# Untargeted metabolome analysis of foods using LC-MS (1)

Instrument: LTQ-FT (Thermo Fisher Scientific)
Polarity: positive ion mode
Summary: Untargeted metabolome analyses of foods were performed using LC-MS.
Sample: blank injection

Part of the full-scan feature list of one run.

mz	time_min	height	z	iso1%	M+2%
355.230	100.30	3.1e3	-	-	-
267.268	100.30	3.1e3	-	-	-
585.477	100.30	2.5e3	-	-	-
394.568	100.33	6.1e3	-	-	-
909.557	100.33	5.9e3	1	49	-
394.353	100.33	4.6e3	-	-	-
490.268	100.33	4.2e3	-	-	-
432.296	100.33	3.5e3	-	-	-
346.259	100.33	3.2e3	-	-	-
448.259	100.33	2.7e3	-	-	-
553.432	100.36	3.2e3	-	-	-
954.586	100.36	3.0e3	-	-	-
922.568	100.36	2.6e3	-	-	-
630.175	100.38	4.3e3	-	-	-
468.263	100.38	3.7e3	-	-	-
790.590	100.38	3.6e3	-	-	-
459.282	100.38	3.4e3	-	-	-
336.311	100.38	3.2e3	-	-	-
715.554	100.38	3.1e3	-	-	-
595.137	100.38	3.0e3	-	-	-
952.846	100.41	4.9e3	-	-	-
345.282	100.41	4.7e3	-	-	-
672.527	100.41	4.7e3	1	61	-
628.385	100.41	3.5e3	-	-	-
350.327	100.41	3.4e3	-	-	-
716.551	100.41	3.4e3	-	-	-
377.326	100.41	3.0e3	-	-	-
357.246	100.41	3.0e3	-	-	-
407.280	100.41	2.5e3	-	-	-
343.266	100.44	3.3e3	-	-	-
428.249	100.44	2.6e3	-	-	-
328.285	100.44	2.5e3	-	-	-
341.251	100.47	4.5e3	-	-	-
688.421	100.47	3.6e3	-	-	-
472.294	100.47	3.1e3	-	-	-
818.621	100.47	2.6e3	-	-	-
431.275	100.47	2.5e3	-	-	-
761.468	100.49	4.6e3	-	-	-
708.512	100.49	4.6e3	1	56	-
266.233	100.49	3.6e3	-	-	-
